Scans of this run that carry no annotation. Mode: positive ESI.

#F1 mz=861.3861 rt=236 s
350.1627|100; 327.1260|53; 299.1315|42; 185.0873|25; 351.1662|21; 136.0719|19; 253.1116|17; 426.1924|15; 328.1292|11; 157.0930|11; 497.2607|10; 421.1978|9; 300.1345|8; 660.3192|7; 369.2045|6; 166.0818|5; 183.1444|5; 332.1513|5

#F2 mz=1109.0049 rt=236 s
415.2241|100; 1109.0048|88; 950.9358|48; 212.0975|45; 951.4372|42; 211.1390|28; 416.2277|26; 951.9381|25; 183.1444|16; 422.2294|14; 527.2336|13; 845.3909|13; 952.4399|12; 546.2613|12; 316.1426|11; 737.3663|10; 845.8918|10; 318.1740|9

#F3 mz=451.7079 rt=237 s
136.0717|100; 207.1072|62; 120.0769|49; 235.1016|38; 86.0945|11; 132.0979|11; 283.1360|11; 70.0654|10; 382.1683|9; 227.0958|8; 243.1261|8; 199.1015|8; 236.1061|7; 137.0741|7; 358.1910|6; 121.0785|6; 84.0425|6; 290.2033|5

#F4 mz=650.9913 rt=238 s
120.0755|100; 219.1395|86; 247.1333|44; 227.0928|36; 217.1242|33; 326.1569|21; 169.0896|20; 199.0990|16; 245.1177|15; 141.0957|14; 220.1423|13; 129.0964|12; 121.0787|10; 186.1155|7; 248.1361|7; 70.0634|6; 244.0819|6; 318.1671|6

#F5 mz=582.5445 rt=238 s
120.0755|100; 267.1379|39; 227.0927|32; 217.1234|27; 295.1314|25; 129.0967|19; 199.0988|18; 248.1494|14; 245.1176|11; 326.1576|11; 121.0790|11; 268.1411|9; 219.1393|8; 394.1955|8; 169.0900|7; 186.1160|7; 144.0962|7; 296.1349|6

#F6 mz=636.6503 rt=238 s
436.2119|100; 266.1122|23; 408.2176|23; 226.1083|21; 323.1331|21; 437.2158|20; 244.0832|20; 110.0672|15; 355.1449|14; 86.0934|14; 395.6792|12; 322.1714|10; 358.1223|10; 331.1613|10; 155.0848|9; 102.0509|9; 115.0815|9; 548.3347|9

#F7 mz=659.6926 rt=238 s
159.0844|100; 129.0965|85; 439.7273|52; 130.0594|33; 496.2671|29; 200.1306|29; 595.8284|28; 539.2896|27; 440.2276|25; 315.1320|23; 596.3297|20; 298.1062|19; 539.7904|19; 231.1604|19; 101.0670|19; 652.3686|19; 496.7677|17; 86.0934|15

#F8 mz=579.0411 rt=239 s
120.0754|100; 267.1372|39; 227.0928|32; 217.1237|29; 295.1315|26; 129.0968|26; 199.0982|18; 136.0691|17; 230.1035|15; 326.1558|14; 248.1507|12; 70.0636|12; 219.1394|11; 121.0786|9; 245.1171|9; 186.1148|8; 183.1416|7; 201.1145|7

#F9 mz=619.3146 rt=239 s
219.1418|100; 120.0766|75; 247.1357|61; 227.0949|37; 326.1605|33; 217.1262|31; 351.1914|24; 245.1200|21; 460.7328|18; 220.1447|16; 169.0913|14; 204.1274|14; 496.2501|13; 450.2569|12; 461.2343|12; 473.2241|11; 318.1709|11; 248.1388|11

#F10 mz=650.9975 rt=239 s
120.0766|100; 219.1413|70; 247.1361|39; 227.0946|32; 217.1263|29; 326.1597|21; 169.0907|19; 141.0971|15; 199.1003|14; 245.1202|13; 129.0978|10; 220.1440|10; 121.0800|7; 248.1398|7; 186.1174|6; 318.1712|6; 374.1585|5; 243.1273|5

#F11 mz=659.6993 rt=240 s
159.0860|100; 129.0973|96; 439.7316|38; 130.0608|34; 200.1325|34; 595.8337|27; 440.2344|27; 496.2734|26; 539.2964|26; 101.0671|25; 298.1081|21; 596.3382|20; 86.0942|19; 315.1349|19; 231.1620|19; 496.7716|14; 425.7331|14; 652.3748|14

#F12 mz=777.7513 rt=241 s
242.1464|100; 405.2078|57; 136.0734|45; 131.1154|32; 249.1561|28; 277.1496|23; 86.0956|19; 292.1253|17; 268.1610|17; 225.1198|16; 155.0792|14; 406.2122|13; 183.1462|12; 351.1970|12; 518.2887|12; 243.1506|12; 471.7537|12; 544.3491|11

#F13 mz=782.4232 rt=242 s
242.1467|100; 405.2073|62; 136.0734|46; 131.1162|31; 292.1241|27; 277.1511|27; 86.0958|23; 249.1578|22; 544.3497|21; 225.1201|21; 768.4263|17; 406.2115|16; 518.2909|16; 243.1494|15; 268.1613|15; 351.1973|14; 183.1472|14; 155.0801|14

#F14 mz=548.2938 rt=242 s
120.0802|100; 267.1478|35; 217.1321|23; 227.1015|22; 295.1426|22; 129.1016|19; 186.1224|12; 199.1067|11; 245.1273|10; 121.0828|10; 219.1476|10; 326.1701|10; 169.0962|9; 467.2549|9; 461.2705|8; 268.1523|7; 70.0660|7; 141.1013|7

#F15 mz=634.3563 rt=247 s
136.0752|100; 249.1594|52; 334.1755|20; 277.1540|17; 137.0785|11; 175.1184|10; 250.1628|9; 529.3463|9; 86.0968|8; 193.0961|6; 221.0918|6; 371.1927|6; 335.1804|4; 288.2027|4; 401.2876|4; 469.2442|4; 258.1075|4; 278.1577|3

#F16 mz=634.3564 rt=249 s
136.0753|100; 249.1592|41; 334.1765|17; 277.1542|13; 175.1186|11; 137.0788|9; 86.0970|8; 250.1628|7; 529.3462|7; 371.1922|6; 193.0968|6; 221.0910|5; 258.1095|4; 243.1336|4; 335.1791|4; 288.2028|4; 271.1767|3; 401.2852|3

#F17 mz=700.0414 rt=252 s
120.0807|100; 267.1489|75; 295.1440|52; 217.1333|29; 227.1026|28; 694.8748|16; 326.1713|15; 245.1280|14; 268.1532|14; 695.3780|14; 394.2129|13; 296.1471|12; 169.0967|11; 129.1015|11; 199.1074|10; 219.1488|9; 121.0839|9; 141.1012|8

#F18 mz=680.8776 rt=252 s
229.1543|100; 217.0816|18; 230.1573|15; 110.0714|10; 189.0869|9; 251.1501|6; 672.3214|6; 70.0663|6; 183.1484|5; 171.0767|5; 316.1499|5; 559.2357|5; 343.1631|4; 494.2362|4; 461.2855|4; 211.1462|4; 365.1931|4; 607.3176|3

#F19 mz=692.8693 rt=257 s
267.1490|100; 295.1442|95; 120.0806|81; 676.3674|44; 394.2129|29; 326.1711|29; 227.1024|28; 296.1472|21; 268.1527|21; 351.2029|19; 677.3704|18; 217.1332|17; 245.1283|16; 450.2711|11; 460.7481|10; 473.2398|10; 471.2242|10; 204.1343|9

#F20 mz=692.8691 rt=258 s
267.1490|100; 295.1440|95; 120.0806|89; 676.3664|39; 326.1714|30; 227.1023|29; 394.2126|25; 268.1527|21; 296.1470|20; 351.2025|20; 217.1336|19; 245.1281|18; 677.3705|15; 204.1344|11; 471.2244|10; 460.7476|10; 473.2394|9; 450.2714|9

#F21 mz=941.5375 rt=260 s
941.5381|100; 292.1289|67; 421.1721|52; 136.0753|42; 181.0967|25; 441.3077|23; 730.9534|20; 825.9538|19; 730.3776|19; 826.4562|17; 731.4548|16; 882.9976|15; 882.4967|15; 231.1698|14; 211.1437|13; 617.2936|12; 197.1281|12; 422.1753|12

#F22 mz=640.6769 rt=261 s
136.0752|100; 181.0973|39; 292.1294|19; 137.0788|11; 169.1326|9; 147.0428|8; 119.0494|6; 275.1023|5; 182.0999|5; 202.0856|5; 421.1719|5; 293.1317|5; 258.1089|5; 230.1131|4; 525.9254|4; 197.1289|4; 231.1697|4; 258.0744|4

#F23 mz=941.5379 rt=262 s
941.5382|100; 292.1291|73; 421.1723|56; 136.0753|45; 181.0968|28; 441.3077|24; 730.9538|22; 825.9543|19; 730.3780|19; 826.4560|19; 731.4550|17; 231.1701|15; 882.9979|15; 882.4966|15; 211.1440|14; 197.1281|13; 169.1330|13; 617.2937|13

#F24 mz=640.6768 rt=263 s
136.0752|100; 181.0972|30; 292.1288|21; 137.0784|10; 169.1333|9; 275.1025|7; 147.0430|6; 421.1747|4; 119.0481|4; 293.1320|4; 197.1286|4; 86.0972|4; 264.1330|4; 231.1705|4; 202.0876|3; 258.0767|3; 258.1086|3; 91.0552|3

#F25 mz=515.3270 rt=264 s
365.1937|100; 478.2770|40; 183.1490|30; 110.0714|27; 347.1809|25; 366.1952|24; 251.1492|24; 211.1422|16; 479.2825|15; 489.2819|15; 70.0664|14; 392.2276|13; 223.1559|11; 233.1386|11; 279.1457|10; 86.0959|9; 348.1805|9; 393.2376|9

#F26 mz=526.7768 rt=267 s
120.0806|100; 227.1022|50; 217.1333|43; 219.1488|39; 245.1280|38; 166.0861|32; 247.1440|30; 199.1073|22; 169.0968|16; 471.2242|14; 326.1713|13; 318.1808|11; 121.0839|10; 316.1666|10; 141.1015|10; 374.1706|10; 415.2356|8; 70.0664|8

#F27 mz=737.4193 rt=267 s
342.2385|100; 183.1489|64; 211.1438|54; 217.0816|36; 615.3306|21; 343.2420|20; 245.1860|18; 615.8317|17; 189.0869|15; 316.1505|13; 461.7354|12; 672.3213|12; 110.0710|11; 251.1501|11; 566.8039|10; 510.2623|10; 559.2344|9; 70.0664|9

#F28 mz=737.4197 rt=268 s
342.2388|100; 183.1488|70; 211.1438|58; 217.0816|41; 245.1861|22; 343.2423|21; 615.3292|20; 189.0865|18; 110.0712|15; 316.1505|14; 461.7341|14; 615.8321|13; 566.8033|13; 559.2380|12; 672.3210|12; 70.0663|12; 251.1507|11; 171.0761|11

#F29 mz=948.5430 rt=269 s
292.1293|100; 948.5410|97; 435.1870|48; 136.0753|38; 307.1292|33; 441.3071|31; 279.1330|27; 436.1776|27; 730.9525|25; 181.0972|22; 731.4554|21; 197.1287|20; 231.1707|20; 293.1314|17; 211.1438|16; 615.8713|16; 833.4597|15; 169.1331|15

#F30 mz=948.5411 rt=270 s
292.1290|100; 948.5416|70; 136.0755|44; 435.1876|42; 307.1288|36; 279.1339|31; 441.3077|27; 436.1739|25; 730.9529|24; 181.0969|22; 197.1279|21; 231.1707|21; 731.4532|20; 169.1331|17; 211.1439|17; 833.4589|15; 889.9974|15; 615.8726|14

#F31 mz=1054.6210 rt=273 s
1054.6221|100; 647.3411|45; 292.1294|23; 421.1721|22; 227.1753|22; 441.3075|20; 648.3444|16; 518.2978|16; 136.0753|14; 534.2565|12; 939.5396|12; 956.5459|12; 939.0385|11; 199.1804|11; 390.2390|11; 996.0818|10; 258.1083|10; 995.5807|9

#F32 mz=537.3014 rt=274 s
136.0753|100; 199.1798|34; 86.0973|30; 181.0965|24; 292.1286|22; 227.1755|20; 169.1326|14; 514.2741|9; 137.0787|9; 249.1581|8; 421.1724|7; 258.1084|6; 197.1284|6; 522.7875|6; 70.0666|6; 119.0497|6; 200.1826|5; 84.0441|5

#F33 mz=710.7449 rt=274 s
136.0754|100; 199.1799|99; 227.1742|60; 86.0967|57; 292.1292|39; 231.1691|35; 181.0966|26; 183.1495|15; 421.1726|15; 258.1091|14; 169.1349|13; 390.2386|13; 200.1829|12; 211.1422|11; 249.1587|11; 70.0661|10; 137.0782|10; 293.1300|9

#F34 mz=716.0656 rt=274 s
136.0755|100; 199.1804|84; 227.1026|77; 227.1759|60; 296.1962|56; 86.0972|56; 197.1273|47; 716.0676|45; 292.1290|45; 583.3245|33; 365.1933|33; 457.2673|33; 199.1069|32; 231.1689|30; 326.1712|29; 169.1326|27; 478.2778|23; 395.2661|21

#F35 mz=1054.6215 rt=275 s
1054.6207|100; 647.3403|59; 292.1288|35; 421.1719|34; 227.1750|31; 441.3071|28; 518.2979|24; 136.0750|21; 648.3443|21; 534.2559|18; 199.1802|18; 390.2388|17; 258.1079|15; 939.5402|15; 956.5455|15; 619.3462|13; 939.0381|12; 996.0826|12

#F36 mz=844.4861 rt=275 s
342.2386|100; 187.1437|96; 215.1385|46; 211.1438|40; 183.1488|36; 844.4849|19; 343.2421|19; 431.2134|18; 245.1859|12; 188.1469|10; 316.1859|10; 552.3759|9; 607.3235|7; 530.2828|7; 722.8975|6; 779.4398|6; 778.9406|6; 673.8680|6

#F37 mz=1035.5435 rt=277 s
640.3661|100; 392.1930|57; 323.1720|37; 641.3699|37; 410.2040|31; 491.2622|31; 120.0809|18; 673.3369|17; 395.2287|17; 543.3124|16; 526.2708|16; 393.1956|14; 295.1406|13; 942.8249|12; 922.4650|12; 187.1070|11; 809.3806|11; 212.1393|11

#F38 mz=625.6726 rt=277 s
622.0292|100; 623.0319|72; 540.0054|17; 624.0336|14; 477.9888|7; 541.0103|7; 558.0180|6; 393.9715|5; 475.9933|4; 413.9753|4; 455.9898|4; 415.9744|3; 188.0693|3; 331.9541|3; 351.9589|2; 478.9911|2; 289.9412|2

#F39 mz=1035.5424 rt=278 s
640.3666|100; 392.1935|55; 323.1706|37; 410.2034|35; 641.3696|34; 491.2608|33; 120.0807|25; 395.2280|19; 526.2685|18; 922.4659|16; 673.3354|15; 296.1600|15; 393.1953|14; 295.1393|14; 543.3140|14; 942.8228|13; 212.1395|12; 509.2726|12

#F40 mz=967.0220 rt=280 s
583.3241|100; 475.2229|84; 227.1025|66; 136.0753|51; 326.1716|47; 169.1331|41; 638.3513|40; 197.1285|39; 231.1701|37; 929.0005|37; 455.2650|37; 928.4965|35; 584.3281|32; 235.1439|29; 342.1815|27; 887.9683|27; 888.4703|27; 929.5019|27

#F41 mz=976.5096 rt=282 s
235.1441|100; 217.1328|92; 136.0753|70; 245.1286|54; 263.1376|53; 340.1622|49; 709.7031|38; 475.2238|37; 710.0377|35; 226.1182|31; 710.3698|29; 453.2445|25; 700.3608|24; 227.1029|24; 700.8600|24; 360.1910|22; 910.9793|22; 756.9030|22

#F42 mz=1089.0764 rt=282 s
640.3665|100; 392.1934|49; 323.1718|34; 491.2615|33; 641.3701|33; 410.2031|31; 187.1438|25; 543.3153|16; 120.0805|15; 395.2290|14; 526.2693|13; 295.1396|11; 393.1952|11; 159.1129|10; 673.3392|10; 481.2775|10; 509.2733|9; 296.1597|9

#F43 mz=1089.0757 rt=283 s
640.3668|100; 392.1935|49; 323.1715|37; 410.2039|35; 491.2617|35; 641.3703|35; 187.1438|23; 120.0801|15; 395.2290|15; 526.2700|15; 543.3134|15; 673.3385|14; 509.2711|14; 393.1958|13; 295.1415|12; 212.1391|12; 187.1076|10; 296.1616|10

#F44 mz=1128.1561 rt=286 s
1128.1559|100; 261.1599|63; 374.2443|57; 794.4091|48; 441.3075|34; 601.3351|33; 602.3386|21; 795.4129|21; 233.1646|21; 665.3656|20; 421.1725|20; 537.3076|19; 292.1292|16; 405.2129|15; 375.2472|12; 1013.0745|12; 258.1080|12; 1012.5720|11

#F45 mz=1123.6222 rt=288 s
601.3348|100; 602.3378|35; 1032.6082|20; 455.2660|13; 638.3509|12; 1033.6132|12; 340.1614|10; 260.1600|9; 147.0754|8; 867.9640|8; 868.4667|8; 603.3380|8; 342.1815|7; 504.2824|7; 700.4042|7; 453.2460|6; 197.1267|6; 933.5415|6

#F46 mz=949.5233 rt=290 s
245.1129|100; 583.3249|43; 827.4301|27; 300.1910|25; 455.2664|18; 201.1223|17; 340.1605|17; 246.1151|17; 342.1810|12; 584.3268|12; 638.3505|12; 226.1191|12; 828.4329|11; 453.2465|11; 472.2898|9; 120.0804|8; 197.1285|8; 365.2164|8

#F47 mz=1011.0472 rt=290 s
491.2183|100; 300.1920|52; 583.3257|44; 166.0520|39; 340.1633|39; 453.2439|31; 265.1219|30; 201.1220|29; 227.1025|28; 120.0808|27; 584.3284|23; 638.3477|23; 492.2191|22; 326.1683|21; 455.2615|18; 933.5485|17; 296.1979|17; 342.1784|16

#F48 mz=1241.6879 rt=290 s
441.3084|100; 864.9523|87; 864.4519|85; 1151.6921|83; 734.3739|83; 1131.5790|82; 807.9095|79; 649.3230|79; 730.9534|73; 1131.0752|72; 920.9936|69; 808.4089|68; 921.4955|60; 1132.0824|57; 731.4532|57; 1241.6833|52; 1152.6987|50; 734.8751|49

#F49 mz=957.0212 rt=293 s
583.3241|100; 475.2221|91; 227.1023|71; 340.1622|66; 326.1706|43; 638.3500|40; 455.2628|38; 226.1186|36; 249.1255|32; 933.5408|32; 453.2457|30; 342.1798|30; 584.3267|30; 199.1081|26; 217.1338|25; 809.4178|25; 609.3412|24; 365.2186|24

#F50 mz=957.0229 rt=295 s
475.2230|100; 583.3239|99; 227.1020|82; 340.1618|68; 326.1714|54; 638.3529|48; 453.2456|35; 455.2648|35; 584.3266|34; 342.1807|33; 245.1283|31; 249.1258|30; 226.1179|30; 609.3399|29; 933.5433|28; 476.2234|28; 809.4195|27; 199.1073|27

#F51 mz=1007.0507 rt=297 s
475.2227|100; 583.3249|96; 227.1029|66; 300.1916|53; 340.1614|48; 326.1710|47; 638.3522|38; 453.2465|34; 201.1232|31; 584.3285|30; 455.2654|29; 933.5421|25; 249.1265|24; 342.1812|23; 463.2554|23; 476.2270|23; 809.4212|21; 296.1977|19

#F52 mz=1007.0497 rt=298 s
475.2220|100; 583.3242|97; 227.1022|75; 300.1918|60; 326.1709|51; 340.1622|51; 638.3506|42; 453.2460|37; 584.3274|36; 455.2661|34; 201.1228|33; 342.1810|28; 933.5437|27; 199.1077|27; 249.1266|25; 476.2261|24; 809.4184|24; 463.2565|23

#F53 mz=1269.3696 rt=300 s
457.2661|100; 583.3249|72; 227.1027|38; 326.1700|37; 1039.5841|32; 638.3530|27; 458.2700|25; 1032.6111|24; 1040.5859|23; 584.3265|22; 455.2659|18; 585.3237|17; 1033.6149|13; 342.1823|12; 409.2426|11; 308.1965|11; 682.3954|10; 340.1608|10

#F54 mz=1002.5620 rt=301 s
583.3242|100; 457.2661|99; 227.1030|74; 340.1605|56; 300.1902|55; 326.1697|49; 201.1225|47; 638.3522|42; 584.3286|40; 453.2438|39; 226.1173|32; 199.1082|26; 342.1801|26; 455.2657|25; 296.1975|25; 908.4866|24; 933.5408|24; 809.4213|23

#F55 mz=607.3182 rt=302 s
120.0805|100; 180.1017|66; 227.1026|50; 295.1432|47; 267.1490|43; 245.1275|29; 353.2299|26; 326.1727|25; 394.2109|23; 217.1332|19; 471.2246|16; 199.1061|14; 296.1462|12; 279.1695|10; 465.2478|10; 268.1510|10; 121.0850|9; 169.0963|9

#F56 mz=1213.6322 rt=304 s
749.3873|100; 505.2647|78; 1213.6298|72; 750.3891|41; 326.1714|39; 394.2139|38; 709.3743|35; 570.2921|27; 465.2503|26; 295.1434|26; 820.4232|25; 506.2702|23; 471.2251|21; 227.1030|17; 245.1268|17; 1035.5312|12; 1034.5436|12; 751.4016|12

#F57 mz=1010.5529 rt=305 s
583.3241|100; 227.1011|66; 489.2357|57; 340.1610|53; 300.1927|49; 164.0738|47; 326.1704|47; 638.3531|43; 201.1243|43; 263.1424|38; 453.2445|34; 455.2591|33; 463.2539|27; 584.3320|27; 908.4897|24; 296.1966|24; 197.1286|24; 809.4171|23

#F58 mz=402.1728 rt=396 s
356.1860|100; 223.0782|95; 164.0831|55; 163.0744|32; 205.1090|31; 357.1916|29; 165.0907|24; 206.1153|24; 177.0906|19; 209.0611|15; 224.0799|14; 180.0996|10; 211.0779|9; 149.0951|8; 137.0580|7; 190.0872|5; 204.1032|5; 167.0168|5

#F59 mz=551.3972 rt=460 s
374.2578|100; 337.2053|66; 374.7608|50; 197.1188|48; 319.1954|32; 206.1241|26; 131.0010|21; 243.1434|20; 149.0116|16; 338.2067|12; 375.2591|10; 320.1964|10; 263.2370|9; 337.2714|8; 393.2315|7; 123.1162|6; 167.0234|5; 223.0494|5

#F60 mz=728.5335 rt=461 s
377.2665|100; 374.2585|43; 374.7598|21; 378.2718|14; 337.2064|6; 375.2656|5; 197.1196|5; 243.1417|5; 393.2319|3; 206.1212|2

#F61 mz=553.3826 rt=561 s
550.6326|100; 553.3815|68; 551.6309|42; 298.3516|4

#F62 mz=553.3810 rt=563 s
550.6292|100; 553.3835|77; 551.6314|46

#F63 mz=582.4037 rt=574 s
582.4028|100; 558.0164|9

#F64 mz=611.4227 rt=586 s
611.4233|100

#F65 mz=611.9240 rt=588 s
611.4254|100; 611.9256|57

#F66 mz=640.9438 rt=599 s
640.9487|100; 365.1020|4

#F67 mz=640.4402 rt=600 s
640.4424|100; 311.2949|4

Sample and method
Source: Mus musculus
Instrument: impact
Study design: Untargeted LC-MS/MS metabolomics of a large set of mouse-derived samples arranged in 96-well plates, with solvent blanks, 50% methanol controls and standard mix QCs.
This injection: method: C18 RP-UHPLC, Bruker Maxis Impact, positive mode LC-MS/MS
